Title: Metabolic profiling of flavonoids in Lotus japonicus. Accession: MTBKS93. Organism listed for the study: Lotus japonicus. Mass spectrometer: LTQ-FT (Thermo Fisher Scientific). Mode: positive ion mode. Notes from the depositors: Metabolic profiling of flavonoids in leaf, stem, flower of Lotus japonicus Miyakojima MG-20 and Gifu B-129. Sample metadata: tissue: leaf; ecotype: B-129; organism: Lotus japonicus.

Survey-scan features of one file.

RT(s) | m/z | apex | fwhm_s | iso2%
1861 | 710.0415 | 1.4e4 | 13 | -
1861 | 321.1479 | 1.2e4 | 12 | -
1861 | 682.2023 | 9.4e3 | 24 | -
1861 | 242.3990 | 8.0e3 | 13 | -
1861 | 367.2372 | 5.6e3 | 65 | -
1864 | 852.4495 | 3.0e4 | 22 | -
1864 | 1335.4826 | 2.6e4 | 18 | -
1864 | 804.2056 | 1.8e4 | 8 | -
1864 | 608.8940 | 1.4e4 | 18 | -
1864 | 1064.8109 | 1.1e4 | 16 | -
1864 | 843.2154 | 7.8e3 | 17 | -
1864 | 281.0879 | 6.6e3 | 36 | -
1864 | 270.1374 | 3.9e3 | 65 | -
1866 | 597.0673 | 2.3e4 | 27 | -
1866 | 432.6197 | 1.7e4 | 17 | -
1866 | 421.6236 | 1.7e4 | 16 | -
1866 | 811.1607 | 1.4e4 | 22 | -
1866 | 1134.3099 | 1.4e4 | 30 | -
1866 | 609.1805 | 1.1e4 | 16 | -
1866 | 1110.6656 | 1.0e4 | 101 | -
1866 | 242.7367 | 8.1e3 | 13 | -
1866 | 432.6158 | 7.2e3 | 23 | -
1866 | 216.5561 | 5.8e3 | 13 | -
1866 | 422.1241 | 5.7e3 | 45 | -
1866 | 559.8711 | 4.6e3 | 59 | -
1869 | 378.0289 | 1.6e4 | 15 | -
1869 | 613.3214 | 1.0e4 | 128 | -
1869 | 406.2372 | 7.5e3 | 22 | -
1869 | 367.5699 | 5.4e3 | 33 | -
1872 | 1367.1389 | 1.8e4 | 31 | -
1872 | 862.2413 | 1.6e4 | 17 | -
1872 | 1361.8371 | 8.9e3 | 16 | -
1872 | 1123.7813 | 6.4e3 | 37 | -
1872 | 1123.5372 | 6.2e3 | 31 | -
1875 | 1124.6125 | 1.7e4 | 132 | -
1875 | 1361.4394 | 1.6e4 | 16 | -
1875 | 391.2845 | 1.2e4 | 150 | -
1875 | 1101.7540 | 5.6e3 | 20 | -
1875 | 405.7124 | 4.5e3 | 24 | -
1878 | 304.6410 | 2.2e4 | 242 | -
1878 | 763.2066 | 2.2e4 | 14 | -
1878 | 612.8196 | 1.9e4 | 154 | -
1878 | 1361.3353 | 1.6e4 | 17 | -
1878 | 1352.5318 | 1.5e4 | 19 | -
1878 | 250.2093 | 1.2e4 | 19 | -
1881 | 224.1854 | 1.1e4 | 32 | -
1881 | 1134.4327 | 9.5e3 | 42 | -
1881 | 270.1410 | 4.1e3 | 78 | -
1885 | 1352.8340 | 2.0e4 | 25 | -
1885 | 405.2086 | 1.7e4 | 243 | -
1885 | 1361.7333 | 1.1e4 | 20 | -
1885 | 818.4129 | 1.0e4 | 49 | -
1885 | 367.2304 | 7.9e3 | 123 | -
1889 | 1353.0319 | 2.1e4 | 19 | -
1889 | 1101.6284 | 7.1e3 | 60 | -
1889 | 281.1704 | 6.7e3 | 138 | -
1889 | 609.2583 | 6.0e3 | 23 | -
1894 | 886.2620 | 3.0e4 | 12 | -
1894 | 421.6286 | 2.5e4 | 20 | -
1894 | 475.2177 | 2.3e4 | 35 | -
1894 | 394.1501 | 1.9e4 | 26 | -
1894 | 432.6194 | 1.7e4 | 15 | -
1894 | 421.6233 | 1.2e4 | 16 | -
1894 | 260.1128 | 6.9e3 | 77 | -
1897 | 675.2476 | 1.7e4 | 10 | -
1901 | 562.1538 | 2.7e4 | 18 | -
1901 | 578.1850 | 2.5e4 | 26 | -
1901 | 378.1187 | 1.7e4 | 18 | -
1901 | 267.2360 | 1.1e4 | 53 | -
1901 | 557.1874 | 8.2e3 | 18 | -
1901 | 563.3455 | 7.8e3 | 123 | -
1901 | 1102.6310 | 5.6e3 | 63 | -
1901 | 1352.7411 | 5.2e3 | 29 | -
1901 | 559.8544 | 5.1e3 | 33 | -
1904 | 1119.6848 | 1.5e4 | 165 | -
1904 | 431.6122 | 1.1e4 | 18 | -
1904 | 559.8642 | 1.0e4 | 155 | -
1904 | 405.4608 | 1.0e4 | 43 | -
1904 | 573.2180 | 8.3e3 | 21 | -
1904 | 363.6072 | 6.8e3 | 10 | -
1904 | 224.7345 | 5.3e3 | 64 | -
1904 | 281.1729 | 5.1e3 | 108 | -
1907 | 841.2175 | 1.8e4 | 19 | -
1907 | 420.6207 | 1.1e4 | 19 | -
1907 | 280.9215 | 9.0e3 | 18 | -
1907 | 420.6150 | 5.4e3 | 14 | -
1907 | 1104.6633 | 4.6e3 | 37 | -
1911 | 611.1614 | 2.7e4 | 20 | -
1911 | 405.4590 | 1.4e4 | 101 | -
1911 | 818.9149 | 9.2e3 | 143 | -
1911 | 1105.7087 | 7.5e3 | 21 | -
1911 | 610.2137 | 6.7e3 | 26 | -
1911 | 367.5649 | 5.9e3 | 67 | -
1911 | 367.5709 | 5.0e3 | 71 | -
1911 | 377.0358 | 3.3e3 | 23 | -
1920 | 663.9196 | 2.3e4 | 23 | -
1920 | 928.8833 | 1.8e4 | 19 | -
1920 | 663.7763 | 1.8e4 | 30 | -
1920 | 664.0629 | 1.7e4 | 19 | -
1920 | 929.2850 | 1.5e4 | 15 | -
1920 | 929.6861 | 1.3e4 | 19 | -
1920 | 774.0706 | 1.2e4 | 30 | -
1920 | 399.6107 | 9.0e3 | 19 | -
1920 | 207.1591 | 8.1e3 | 23 | -
1924 | 664.2063 | 2.2e4 | 15 | -
1924 | 929.4859 | 1.3e4 | 23 | -
1924 | 818.4128 | 1.1e4 | 64 | -
1924 | 886.2613 | 1.0e4 | 14 | -
1924 | 476.2211 | 4.8e3 | 33 | -
1926 | 271.1856 | 1.1e4 | 22 | -
1926 | 305.1426 | 9.2e3 | 213 | -
1926 | 260.1128 | 7.4e3 | 72 | -
1926 | 280.9236 | 6.1e3 | 33 | -
1926 | 609.2589 | 5.9e3 | 44 | -
1926 | 1123.7839 | 5.1e3 | 57 | -
1926 | 562.3688 | 2.9e3 | 27 | -
1930 | 1334.4092 | 2.6e4 | 18 | -
1930 | 376.0334 | 2.3e4 | 11 | -
1930 | 540.1714 | 1.3e4 | 22 | -
1934 | 757.2196 | 1.3e4 | 30 | -
1934 | 727.0469 | 9.5e3 | 19 | -
1938 | 855.2565 | 2.1e4 | 15 | -
1938 | 877.2382 | 2.0e4 | 19 | -
1938 | 842.2112 | 1.7e4 | 19 | -
1938 | 421.1184 | 1.2e4 | 15 | -
1938 | 270.1418 | 4.6e3 | 27 | -
1938 | 563.3372 | 3.8e3 | 34 | -
1942 | 821.4068 | 1.6e4 | 45 | -
1942 | 1065.3088 | 1.6e4 | 15 | -
1942 | 367.5728 | 4.8e3 | 23 | -
1942 | 1101.7552 | 4.7e3 | 38 | -
1945 | 741.2248 | 2.4e4 | 11 | -
1945 | 374.8918 | 1.4e4 | 105 | -
1945 | 610.2141 | 1.3e4 | 15 | -
1945 | 1103.6630 | 9.8e3 | 82 | -
1945 | 1120.6881 | 5.4e3 | 107 | -
1945 | 559.8718 | 4.8e3 | 64 | -
1945 | 896.2543 | 4.0e3 | 30 | -
1949 | 603.2402 | 1.9e4 | 19 | -
1949 | 764.7477 | 1.1e4 | 23 | -
1949 | 1126.6453 | 1.1e4 | 291 | -
1949 | 374.8996 | 1.0e4 | 26 | -
1949 | 613.3218 | 1.0e4 | 44 | -
1949 | 250.2094 | 9.7e3 | 30 | -
1949 | 224.7353 | 4.1e3 | 19 | -
1949 | 1123.5508 | 3.9e3 | 64 | -
1953 | 992.4956 | 1.7e4 | 30 | -
1953 | 992.6933 | 1.7e4 | 23 | -
1957 | 709.2130 | 3.1e4 | 15 | -
1957 | 827.5817 | 2.7e4 | 15 | -
1957 | 709.4999 | 1.7e4 | 15 | -
1957 | 843.2554 | 1.6e4 | 15 | -
1957 | 1124.7900 | 5.1e3 | 125 | -
1957 | 275.4245 | 3.5e3 | 49 | -
1960 | 642.2401 | 2.1e4 | 11 | -
1960 | 1147.7588 | 1.4e4 | 72 | -
1960 | 551.8452 | 7.1e3 | 197 | -
1960 | 570.3140 | 4.7e3 | 38 | -
1964 | 799.4287 | 2.0e4 | 15 | -
1964 | 821.9084 | 1.0e4 | 97 | -
1964 | 405.7101 | 7.6e3 | 136 | -
1964 | 561.8625 | 6.4e3 | 19 | -
1968 | 922.2630 | 2.3e4 | 15 | -
1968 | 1087.6830 | 7.0e3 | 52 | -
1968 | 559.3534 | 6.3e3 | 151 | -
1968 | 378.0449 | 4.3e3 | 19 | -
1972 | 879.2538 | 2.2e4 | 27 | -
1972 | 570.8277 | 1.1e4 | 23 | -
1972 | 611.2715 | 3.3e3 | 23 | -
1976 | 615.1691 | 2.6e4 | 12 | -
1976 | 304.6414 | 2.1e4 | 29 | -
1976 | 593.1871 | 1.6e4 | 15 | -
1976 | 229.1408 | 7.9e3 | 63 | -
1976 | 367.5717 | 4.2e3 | 44 | -
1979 | 367.5636 | 4.2e3 | 63 | -
1983 | 668.2764 | 2.2e4 | 22 | -
1983 | 294.2640 | 2.1e4 | 133 | -
1987 | 297.5812 | 3.0e4 | 17 | -
1987 | 462.1612 | 2.1e4 | 15 | -
1987 | 614.1399 | 1.8e4 | 13 | -
1987 | 467.1163 | 1.6e4 | 11 | -
1987 | 754.3548 | 1.6e4 | 29 | -
1987 | 308.5740 | 1.2e4 | 16 | -
1987 | 272.1912 | 1.0e4 | 19 | -
1989 | 445.1344 | 3.1e4 | 17 | -
1989 | 904.8236 | 2.7e4 | 27 | -
1989 | 1203.4386 | 1.8e4 | 16 | -
1989 | 605.6546 | 1.1e4 | 13 | -
1989 | 367.2334 | 6.7e3 | 171 | -
1989 | 810.3768 | 6.3e3 | 57 | -
1989 | 1123.7974 | 5.7e3 | 37 | -
1989 | 405.7124 | 3.7e3 | 25 | -
1992 | 905.0244 | 2.0e4 | 33 | -
1992 | 904.6237 | 1.6e4 | 44 | -
1992 | 754.1874 | 1.4e4 | 37 | -
1992 | 358.0867 | 1.3e4 | 13 | -
1992 | 359.1700 | 1.2e4 | 15 | -
1992 | 308.5754 | 9.6e3 | 19 | -
1992 | 1105.7087 | 7.1e3 | 63 | -
1992 | 1101.6294 | 7.0e3 | 19 | -
